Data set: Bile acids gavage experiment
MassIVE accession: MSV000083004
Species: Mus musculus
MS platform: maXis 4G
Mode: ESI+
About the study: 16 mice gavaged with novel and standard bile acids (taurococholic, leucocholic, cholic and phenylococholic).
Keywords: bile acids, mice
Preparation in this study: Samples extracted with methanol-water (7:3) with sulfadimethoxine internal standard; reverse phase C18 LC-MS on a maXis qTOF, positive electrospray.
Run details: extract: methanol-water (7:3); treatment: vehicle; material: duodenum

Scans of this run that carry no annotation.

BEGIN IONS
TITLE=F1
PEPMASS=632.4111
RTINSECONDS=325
245.1474 5
355.2606 100
356.2630 24
357.2643 6
373.2702 36
374.2725 10
428.7755 6
431.2874 5
447.2408 4
465.2459 11
END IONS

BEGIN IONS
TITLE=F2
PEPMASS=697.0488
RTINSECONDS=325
143.0797 18
242.1491 31
243.1325 20
431.2313 15
484.2721 20
488.2535 100
489.2568 22
559.2932 72
672.3738 23
673.3808 11
END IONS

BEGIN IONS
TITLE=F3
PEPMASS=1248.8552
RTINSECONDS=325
426.3190 50
427.3222 43
431.2748 45
817.5823 23
818.5850 56
819.5875 46
835.6115 21
836.6155 20
839.5635 100
840.5674 56
END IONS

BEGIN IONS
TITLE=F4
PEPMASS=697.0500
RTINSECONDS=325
143.0800 15
242.1466 40
243.1341 21
355.2341 18
484.2731 26
488.2559 100
489.2539 28
559.2930 78
560.3022 15
672.3798 19
END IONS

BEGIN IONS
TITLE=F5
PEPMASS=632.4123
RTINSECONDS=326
319.2480 5
337.2455 8
355.2607 100
356.2644 29
373.2734 39
374.2788 16
431.2754 14
432.2755 8
465.2502 14
632.4130 6
END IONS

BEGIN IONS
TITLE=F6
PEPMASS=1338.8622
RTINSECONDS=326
500.3024 27
501.3067 19
517.3253 13
522.2827 100
523.2838 34
817.5817 11
839.5678 24
909.5860 11
930.5792 65
931.5767 30
END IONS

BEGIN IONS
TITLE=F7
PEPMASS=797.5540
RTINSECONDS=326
245.1565 4
337.2498 4
355.2623 100
356.2638 16
371.2565 5
373.2711 54
374.2752 11
389.2749 4
391.2159 4
391.2515 5
END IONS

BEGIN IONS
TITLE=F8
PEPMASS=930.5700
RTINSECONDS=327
397.2743 5
464.2798 8
465.2865 4
486.2632 5
500.3019 4
504.2754 11
505.2742 5
522.2855 100
523.2886 33
524.2864 9
END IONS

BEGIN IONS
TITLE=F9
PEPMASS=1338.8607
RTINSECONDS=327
373.2694 9
500.3033 22
501.3082 10
517.3265 12
522.2850 100
523.2871 26
817.5748 8
839.5699 10
930.5723 48
931.5712 27
END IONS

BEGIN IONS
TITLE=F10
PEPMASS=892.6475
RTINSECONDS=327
373.2695 17
413.3022 28
414.3020 12
431.3124 63
432.3149 18
449.3214 12
464.2808 29
484.3612 100
485.3648 21
500.3025 10
END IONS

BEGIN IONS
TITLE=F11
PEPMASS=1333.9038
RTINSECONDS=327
464.2876 14
500.3026 100
501.3023 31
516.3013 12
517.3273 58
518.3300 22
522.2811 31
908.5880 49
909.5925 25
930.5808 17
END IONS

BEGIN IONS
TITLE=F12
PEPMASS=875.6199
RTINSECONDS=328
355.2625 48
356.2682 8
373.2696 34
374.2733 22
413.3040 82
414.3078 30
415.3108 7
431.3128 100
432.3119 23
470.3575 10
END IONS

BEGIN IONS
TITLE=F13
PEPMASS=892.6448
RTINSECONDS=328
373.2706 21
413.3050 30
431.3128 48
432.3132 14
464.2837 58
465.2847 17
482.2929 16
484.3595 100
485.3629 28
500.3018 17
END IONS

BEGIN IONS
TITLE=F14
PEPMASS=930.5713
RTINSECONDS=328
397.2695 7
464.2849 8
465.2820 7
500.2943 7
501.3050 5
504.2726 15
505.2750 6
522.2824 100
523.2861 35
524.2893 9
END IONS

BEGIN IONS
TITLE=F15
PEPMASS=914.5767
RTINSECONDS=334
135.0011 4
464.2846 6
465.2880 9
501.3003 6
504.2738 29
505.2801 7
522.2838 100
523.2904 23
524.2896 8
525.2932 4
END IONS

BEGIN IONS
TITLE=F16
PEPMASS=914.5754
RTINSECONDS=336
136.0789 11
464.2747 7
465.2966 13
486.2548 9
504.2729 26
505.2752 9
506.2749 7
522.2833 100
523.2881 22
524.2892 11
END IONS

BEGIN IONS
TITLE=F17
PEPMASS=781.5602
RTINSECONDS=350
136.0756 10
159.0928 10
309.1194 100
310.1199 15
321.1245 35
355.2615 11
373.2715 18
374.2773 15
497.1480 18
607.2494 24
END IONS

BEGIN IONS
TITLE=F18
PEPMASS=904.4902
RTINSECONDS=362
104.1089 23
157.0968 3
226.1166 3
415.2073 4
431.2143 23
437.1898 10
468.3083 3
490.2852 100
491.2955 30
492.2968 7
END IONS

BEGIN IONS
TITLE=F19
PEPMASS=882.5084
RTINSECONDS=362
184.0735 21
185.0795 4
415.2235 3
437.1957 9
450.3098 5
468.3060 100
469.3079 27
470.3066 3
470.3297 4
490.2849 8
END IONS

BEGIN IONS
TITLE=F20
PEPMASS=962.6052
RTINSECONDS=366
104.1077 14
146.9808 3
184.0726 6
481.2267 11
482.2387 3
518.3280 2
540.3041 100
541.3045 32
542.3171 12
543.3256 3
END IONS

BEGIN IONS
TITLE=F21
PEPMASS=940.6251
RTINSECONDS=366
104.1082 6
105.1094 1
184.0720 16
457.2310 4
500.3147 4
516.3022 16
517.3085 5
518.3232 100
519.3247 30
520.3270 5
END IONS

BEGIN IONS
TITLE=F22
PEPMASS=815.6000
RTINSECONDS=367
319.2391 3
337.2507 9
357.2772 6
369.2759 100
370.2802 26
371.2833 4
387.2867 73
388.2899 18
389.2931 3
405.2968 5
END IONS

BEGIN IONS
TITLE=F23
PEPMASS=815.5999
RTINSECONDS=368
319.2434 3
337.2500 10
357.2763 5
369.2769 100
370.2803 29
371.2831 6
387.2875 74
388.2911 15
394.2859 3
405.2970 5
END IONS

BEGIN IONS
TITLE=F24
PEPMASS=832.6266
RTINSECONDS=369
369.2753 88
370.2771 19
387.2884 100
388.2924 29
405.2999 19
406.3010 8
410.2637 19
440.3334 28
441.3354 13
445.2877 10
END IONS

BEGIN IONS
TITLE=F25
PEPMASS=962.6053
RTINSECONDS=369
86.0970 3
104.1075 11
481.2289 13
482.2249 4
540.2085 3
540.3054 100
541.3057 28
542.3217 38
543.3232 4
565.3092 3
END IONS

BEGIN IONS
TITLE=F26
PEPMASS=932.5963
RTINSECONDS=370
104.1084 29
452.2711 6
457.2331 5
481.2286 16
516.3066 21
519.3466 5
538.2731 7
540.3044 100
541.3056 29
542.3167 19
END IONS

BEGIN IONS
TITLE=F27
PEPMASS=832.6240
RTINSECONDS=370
184.0738 11
369.2759 51
370.2817 19
387.2868 100
388.2932 36
405.2989 15
410.2688 12
440.3376 31
445.2896 26
516.2991 13
END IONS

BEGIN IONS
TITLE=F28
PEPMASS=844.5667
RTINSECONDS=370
311.2562 81
312.2607 13
369.2780 24
387.2866 22
434.2632 32
452.2756 100
452.3134 45
453.2759 19
453.3126 11
455.3286 9
END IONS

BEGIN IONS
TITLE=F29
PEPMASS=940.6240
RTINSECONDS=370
104.1075 17
184.0744 3
457.2301 16
458.2331 5
494.3183 5
516.2177 2
516.3045 100
517.3074 33
518.3211 22
519.3253 5
END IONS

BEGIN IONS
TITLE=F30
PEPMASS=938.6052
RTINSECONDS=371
104.1069 11
457.2278 10
458.2378 2
494.3245 3
516.3045 100
517.3051 22
518.3229 6
519.3210 2
542.3230 11
543.3254 6
END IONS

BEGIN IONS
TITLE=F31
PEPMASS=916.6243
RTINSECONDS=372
104.1066 7
184.0748 13
341.3047 4
476.3147 4
494.2491 5
494.3233 100
495.3246 29
516.3098 7
522.2942 5
526.3206 6
END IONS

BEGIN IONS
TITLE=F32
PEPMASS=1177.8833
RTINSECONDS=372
357.2766 100
358.2797 25
375.2866 51
376.2910 15
393.2973 6
767.5781 9
768.5855 5
785.5909 77
786.5952 43
787.5974 11
END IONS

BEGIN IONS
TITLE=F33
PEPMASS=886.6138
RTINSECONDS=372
104.1075 7
184.0731 10
185.0766 1
476.3116 3
477.3166 1
494.3217 100
495.3254 25
496.3267 5
END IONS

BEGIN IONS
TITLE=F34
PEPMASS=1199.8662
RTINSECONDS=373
410.3205 2
415.2794 100
416.2822 29
417.2870 4
433.2896 20
434.2942 4
786.5933 2
807.5729 75
808.5755 42
809.5787 10
END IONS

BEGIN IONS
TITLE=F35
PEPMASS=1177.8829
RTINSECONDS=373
357.2761 100
358.2794 24
359.2798 4
375.2861 36
376.2882 12
393.2964 7
767.5850 4
785.5929 33
786.5953 16
787.5994 5
END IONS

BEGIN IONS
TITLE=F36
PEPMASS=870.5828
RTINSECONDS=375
198.0533 1
216.0611 1
337.2712 100
338.2755 20
339.2815 3
478.2927 23
479.2928 8
480.2885 2
END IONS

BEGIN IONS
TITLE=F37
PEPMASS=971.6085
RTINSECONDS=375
104.1066 2
184.0691 7
337.2730 11
478.3134 2
494.3219 100
495.3255 30
496.3306 6
500.2821 4
516.3047 3
517.3105 3
END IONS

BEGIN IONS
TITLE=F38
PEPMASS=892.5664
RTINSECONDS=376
104.1091 10
164.0104 10
337.2726 20
361.2736 42
362.2732 9
457.2331 19
500.2740 100
501.2776 32
504.3051 11
542.3183 8
END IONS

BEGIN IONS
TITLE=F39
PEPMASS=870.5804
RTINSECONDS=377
216.0594 3
306.2824 2
337.2714 100
338.2756 23
339.2808 7
478.2935 17
479.2925 8
482.3119 4
504.3098 3
542.3212 4
END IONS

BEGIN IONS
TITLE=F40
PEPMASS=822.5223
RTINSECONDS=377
86.0981 1
146.9822 11
337.2702 3
359.2568 1
483.2466 40
484.2501 10
485.2538 2
542.3201 100
543.3228 28
544.3264 4
END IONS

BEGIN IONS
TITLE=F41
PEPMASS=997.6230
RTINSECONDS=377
184.0726 71
185.0772 4
482.3213 6
494.3227 7
502.3257 2
520.3386 100
521.3428 26
522.3450 4
524.2775 2
542.3203 5
END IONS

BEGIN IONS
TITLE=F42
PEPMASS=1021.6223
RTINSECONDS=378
184.0732 55
185.0759 3
502.3279 2
504.3047 3
520.3386 100
521.3416 27
522.3416 4
542.3207 9
543.3271 3
544.3359 3
END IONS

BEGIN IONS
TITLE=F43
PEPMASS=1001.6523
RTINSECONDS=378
184.0728 72
361.2729 17
482.3224 60
483.3247 18
502.2890 7
520.3377 100
521.3408 37
522.3487 8
542.3203 7
1001.6578 26
END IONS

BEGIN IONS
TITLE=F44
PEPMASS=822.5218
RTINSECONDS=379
86.0978 7
146.9823 12
184.0723 100
185.0735 7
483.2456 33
484.2520 8
520.3398 23
521.3399 9
542.3196 67
543.3262 19
END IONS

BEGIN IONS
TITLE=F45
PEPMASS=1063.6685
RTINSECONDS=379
184.0729 100
185.0757 6
520.3386 98
521.3427 25
542.3218 35
543.3234 11
544.3384 85
545.3430 24
566.3205 6
1063.6752 42
END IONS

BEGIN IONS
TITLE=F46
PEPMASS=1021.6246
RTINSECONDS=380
184.0726 55
185.0759 3
482.3246 3
520.3392 13
521.3407 4
542.3193 10
543.3252 3
544.3386 100
545.3403 30
546.3441 5
END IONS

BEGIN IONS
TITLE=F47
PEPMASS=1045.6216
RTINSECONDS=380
184.0729 100
520.3388 38
521.3408 16
542.3206 13
544.3380 69
545.3395 18
566.3214 44
567.3255 14
568.3378 91
569.3444 23
END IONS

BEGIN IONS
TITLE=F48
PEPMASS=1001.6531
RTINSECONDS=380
184.0732 90
185.0758 8
186.0767 4
385.2724 12
478.2885 5
482.3245 6
520.3381 100
521.3431 46
522.3439 10
526.2916 9
END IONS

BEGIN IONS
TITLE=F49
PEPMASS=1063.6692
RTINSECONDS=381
184.0724 100
185.0748 9
520.3378 60
521.3408 23
542.3199 19
544.3370 64
545.3432 14
566.3185 19
590.3207 18
1063.6702 25
END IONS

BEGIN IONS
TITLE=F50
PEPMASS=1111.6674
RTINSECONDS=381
184.0728 100
542.3228 18
544.3370 71
545.3378 22
566.3195 45
567.3258 18
568.3372 75
569.3360 30
590.3239 29
1111.6791 37
END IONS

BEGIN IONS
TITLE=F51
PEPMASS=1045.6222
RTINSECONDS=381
184.0724 100
520.3375 28
521.3418 8
542.3186 12
544.3384 40
545.3440 12
566.3211 36
567.3245 10
568.3388 94
569.3396 35
END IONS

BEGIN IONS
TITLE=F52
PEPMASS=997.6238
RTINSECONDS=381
104.1077 2
184.0724 26
185.0755 2
500.2733 3
502.3282 2
520.3379 100
521.3420 29
522.2581 2
522.3411 5
524.2716 2
END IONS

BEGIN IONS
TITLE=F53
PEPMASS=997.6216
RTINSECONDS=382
104.1069 3
184.0726 11
502.3288 2
520.3375 100
521.3407 28
522.3452 5
524.2711 1
END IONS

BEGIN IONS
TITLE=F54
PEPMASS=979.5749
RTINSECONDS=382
337.2732 19
361.2709 28
460.2820 9
478.2904 72
479.2929 22
484.2794 13
500.2716 8
502.2907 100
503.2942 30
520.3398 9
END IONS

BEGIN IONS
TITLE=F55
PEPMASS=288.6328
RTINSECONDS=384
86.0984 15
104.1081 35
125.0007 19
140.9875 17
181.0257 21
183.0329 16
184.0717 100
214.9413 19
240.0988 42
256.0949 20
END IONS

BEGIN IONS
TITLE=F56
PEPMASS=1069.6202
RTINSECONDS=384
104.1078 22
520.3369 63
521.3416 51
522.3415 29
542.3203 27
544.3379 100
545.3415 61
546.3434 32
568.3375 46
1065.6830 26
END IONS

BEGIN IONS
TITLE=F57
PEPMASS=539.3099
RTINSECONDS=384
86.0967 1
104.1077 41
146.9816 7
184.0729 6
337.2715 5
439.2209 1
483.2458 100
484.2477 8
502.3272 2
END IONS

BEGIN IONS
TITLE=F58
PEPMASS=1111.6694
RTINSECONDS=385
104.1080 19
184.0721 11
542.3199 15
544.3378 98
545.3403 32
566.3197 22
568.3371 100
569.3394 30
590.3196 16
1111.6721 54
END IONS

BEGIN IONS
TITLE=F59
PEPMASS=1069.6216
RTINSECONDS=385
104.1079 16
184.0728 19
520.3367 41
521.3403 43
522.3462 14
544.3376 100
545.3384 59
546.3427 23
568.3375 37
1065.6797 19
END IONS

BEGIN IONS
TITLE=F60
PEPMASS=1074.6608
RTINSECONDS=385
520.3353 62
521.3397 28
542.3163 52
543.3252 17
544.3373 100
545.3399 72
566.3204 30
568.3342 60
569.3350 28
1063.6741 18
END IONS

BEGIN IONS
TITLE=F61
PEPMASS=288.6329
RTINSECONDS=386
86.0983 16
125.0009 21
131.0006 16
140.9885 12
166.9992 11
179.0129 17
184.0725 100
223.9994 16
240.0974 14
255.9994 21
END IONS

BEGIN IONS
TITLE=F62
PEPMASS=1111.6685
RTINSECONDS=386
104.1081 23
184.0734 17
542.3167 33
544.3361 100
545.3398 32
566.3182 52
568.3368 90
569.3405 26
590.3196 25
1111.6705 29
END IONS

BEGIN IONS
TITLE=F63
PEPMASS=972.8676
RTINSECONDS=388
184.0712 6
246.1531 7
431.2363 7
488.2527 27
496.3368 21
497.3372 8
518.3172 11
520.3368 100
521.3391 23
559.2898 9
END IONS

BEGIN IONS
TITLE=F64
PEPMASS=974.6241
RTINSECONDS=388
184.0709 57
356.1895 9
488.2537 22
496.3370 62
497.3402 21
518.3199 42
519.3215 12
520.3367 100
521.3395 34
559.2907 15
END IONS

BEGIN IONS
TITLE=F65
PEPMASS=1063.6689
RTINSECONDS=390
184.0717 76
496.3368 100
497.3382 20
518.3171 48
520.3394 21
544.3408 17
566.3155 26
568.3331 46
569.3411 18
1063.6749 28
END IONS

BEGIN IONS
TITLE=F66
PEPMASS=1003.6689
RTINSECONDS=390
184.0723 76
185.0737 8
496.3371 100
497.3389 28
506.3602 12
508.3372 25
518.3177 50
519.3235 10
544.3353 9
1003.6683 12
END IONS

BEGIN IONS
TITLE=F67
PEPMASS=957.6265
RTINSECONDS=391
184.0728 78
185.0743 5
186.0775 1
478.3257 2
496.3380 100
497.3401 23
498.3444 5
518.3180 4
519.3333 1
END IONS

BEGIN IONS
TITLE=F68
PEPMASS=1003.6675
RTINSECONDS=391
104.1084 13
184.0719 100
496.3386 75
497.3425 22
506.3575 15
508.3351 20
518.3181 61
542.3286 12
544.3432 36
546.3493 22
END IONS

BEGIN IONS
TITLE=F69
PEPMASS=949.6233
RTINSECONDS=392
184.0727 65
185.0752 3
454.2912 1
478.3238 2
496.3380 100
497.3414 27
498.3428 4
518.3195 3
END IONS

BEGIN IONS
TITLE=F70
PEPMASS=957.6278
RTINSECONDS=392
184.0735 100
185.0768 8
363.2868 9
454.2943 11
476.2812 6
478.3372 7
496.3391 90
497.3394 31
502.2878 14
518.3166 19
END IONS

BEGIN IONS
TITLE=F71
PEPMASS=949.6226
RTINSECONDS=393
104.1079 3
184.0725 16
478.3275 2
496.3372 100
497.3411 27
498.3441 4
END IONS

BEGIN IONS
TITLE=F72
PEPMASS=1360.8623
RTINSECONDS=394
313.2736 2
436.2775 3
454.2909 100
455.2944 22
456.2978 3
496.3394 2
907.5811 16
908.5798 7
909.5845 2
END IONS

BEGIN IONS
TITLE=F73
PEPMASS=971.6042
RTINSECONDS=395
104.1080 10
184.0721 3
454.2897 2
459.2491 8
460.2488 2
496.3361 19
497.3405 5
518.3191 100
519.3220 29
520.3301 9
END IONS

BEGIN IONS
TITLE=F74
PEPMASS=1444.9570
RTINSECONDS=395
496.3386 8
497.3395 3
991.6722 100
992.6739 53
993.6775 16
994.6813 4
END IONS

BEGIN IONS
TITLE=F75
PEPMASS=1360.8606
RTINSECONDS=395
436.2776 7
454.2898 100
455.2950 46
456.2930 8
496.3372 25
497.3374 6
518.3173 11
907.5651 7
908.5851 6
991.7121 4
END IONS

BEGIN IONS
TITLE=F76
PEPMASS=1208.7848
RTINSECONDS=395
184.0789 6
454.2808 7
496.3372 100
497.3406 32
518.3205 40
519.3184 6
971.6124 16
991.6833 18
992.6865 16
1015.6672 5
END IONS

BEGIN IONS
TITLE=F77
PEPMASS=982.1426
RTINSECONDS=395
104.1093 2
496.3388 54
497.3398 20
498.3524 2
518.2107 2
518.3179 100
519.3236 25
520.3261 4
971.6082 3
972.6218 2
END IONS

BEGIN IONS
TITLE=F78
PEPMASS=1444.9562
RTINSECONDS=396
496.2816 2
496.3384 10
497.3323 4
599.4420 2
991.5283 3
991.6708 100
992.6728 56
993.6805 15
994.6940 1
995.7116 2
END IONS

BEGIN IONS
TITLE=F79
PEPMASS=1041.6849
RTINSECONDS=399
104.1074 12
184.0714 19
496.3365 100
497.3403 26
518.3173 41
544.3358 21
546.3511 74
547.3542 18
1039.6754 13
1041.6952 36
END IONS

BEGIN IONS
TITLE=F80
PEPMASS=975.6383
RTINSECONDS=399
104.1083 4
184.0724 10
459.2539 2
478.3250 4
496.3358 100
497.3379 25
498.3460 4
518.3184 8
519.3196 2
522.3507 4
END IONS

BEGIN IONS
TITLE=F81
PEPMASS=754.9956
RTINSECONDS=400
104.1074 22
184.0710 11
459.2469 14
478.3281 5
496.3376 100
497.3412 27
498.3460 5
518.3187 97
519.3213 29
520.3229 5
END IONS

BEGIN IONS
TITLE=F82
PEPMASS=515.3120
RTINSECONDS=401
86.0976 2
104.1076 40
146.9819 6
184.0718 3
313.2686 5
339.2870 1
415.2162 2
459.2457 100
460.2483 6
478.3260 2
END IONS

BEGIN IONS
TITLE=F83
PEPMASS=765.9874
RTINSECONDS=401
104.1072 35
184.0713 22
459.2455 12
496.3392 31
497.3447 10
518.3185 100
519.3257 28
520.3332 6
522.3516 9
544.3346 7
END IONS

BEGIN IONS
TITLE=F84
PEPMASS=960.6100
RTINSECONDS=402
184.0737 3
339.2865 33
340.2913 7
419.2528 4
462.2955 18
463.2957 5
480.3055 100
481.3090 28
482.3130 7
522.3521 4
END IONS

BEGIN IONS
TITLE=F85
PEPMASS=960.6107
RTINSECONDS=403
339.2869 34
340.2911 7
419.2521 4
462.2952 19
463.2975 5
480.3065 100
481.3099 27
482.3130 5
522.3538 11
523.3583 4
END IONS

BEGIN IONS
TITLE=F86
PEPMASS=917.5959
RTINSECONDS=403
339.2866 38
340.2900 8
419.2533 4
438.2951 51
439.2981 12
462.2951 19
463.2978 6
480.3054 100
481.3092 26
482.3128 4
END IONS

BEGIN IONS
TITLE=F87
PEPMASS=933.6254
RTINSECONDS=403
104.1075 7
184.0736 13
185.0750 3
478.3271 4
479.3304 2
480.3032 2
496.3372 100
497.3429 30
498.3439 4
502.2859 3
END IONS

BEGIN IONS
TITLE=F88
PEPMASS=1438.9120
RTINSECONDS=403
480.3074 100
481.3085 18
496.3381 16
502.2818 4
518.3247 4
522.3519 87
523.3586 18
524.3588 7
959.6089 15
960.6172 7
END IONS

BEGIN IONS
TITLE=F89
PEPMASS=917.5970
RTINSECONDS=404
339.2870 49
340.2891 15
438.2952 55
439.2974 13
462.2965 19
463.2980 8
480.3064 100
481.3104 29
482.3167 6
482.3571 10
END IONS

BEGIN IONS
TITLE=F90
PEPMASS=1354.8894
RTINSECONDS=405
438.2959 58
439.2919 11
480.3096 100
481.3126 33
482.3163 10
482.3568 9
522.3494 27
523.3502 9
544.3318 6
917.5938 9
END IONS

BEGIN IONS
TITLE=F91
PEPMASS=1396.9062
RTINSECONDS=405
438.2926 3
480.3066 11
481.3095 4
522.3535 100
523.2939 1
523.3560 28
524.3555 4
544.3378 3
959.6064 2
960.6498 2
END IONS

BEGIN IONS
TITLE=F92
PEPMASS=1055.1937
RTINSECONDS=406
104.1071 9
518.3221 6
522.3545 100
523.3619 30
544.3380 47
545.3431 11
1039.6830 6
1043.7150 36
1044.7094 20
1045.7107 9
END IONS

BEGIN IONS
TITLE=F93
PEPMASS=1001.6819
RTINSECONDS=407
104.1079 6
184.0724 5
480.3426 46
481.3466 13
482.3522 4
504.3430 3
522.3531 100
523.3566 28
524.3586 5
1001.6932 15
END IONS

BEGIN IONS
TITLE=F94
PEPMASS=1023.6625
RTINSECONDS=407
104.1078 19
485.2641 6
502.3263 26
503.3310 6
522.3548 20
523.3602 10
544.3352 100
545.3375 22
546.3470 6
1023.6721 11
END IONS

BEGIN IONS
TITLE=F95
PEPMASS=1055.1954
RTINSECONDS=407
104.1084 12
480.3419 27
522.3558 100
523.3564 36
524.3637 13
544.3364 60
545.3373 32
572.3656 10
1043.7068 37
1044.7111 13
END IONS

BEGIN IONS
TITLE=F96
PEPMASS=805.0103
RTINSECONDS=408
104.1058 24
184.0802 4
480.3186 7
485.2737 7
486.2583 7
502.3309 6
522.3524 24
544.3345 100
545.3352 44
546.3560 12
END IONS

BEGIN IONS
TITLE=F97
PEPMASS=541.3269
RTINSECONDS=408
86.0992 1
104.1076 34
146.9817 7
184.0736 2
339.2867 4
485.2623 100
486.2660 7
END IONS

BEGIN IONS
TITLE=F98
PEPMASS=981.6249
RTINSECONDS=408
104.1085 22
480.3440 23
496.3436 14
497.3468 10
502.3242 93
503.3201 15
522.3486 11
544.3362 100
545.3436 38
546.3420 10
END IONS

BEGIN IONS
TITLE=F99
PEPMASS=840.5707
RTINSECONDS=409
104.1074 21
105.1090 2
485.2619 31
486.2651 6
487.2679 2
502.3171 1
544.2643 2
544.3345 100
545.3390 28
546.3395 4
END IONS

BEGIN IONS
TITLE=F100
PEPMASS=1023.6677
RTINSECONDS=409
104.1064 20
485.2566 7
496.3397 7
502.3207 22
503.3261 9
522.3576 22
523.3574 9
544.3356 100
545.3362 25
1023.6658 10
END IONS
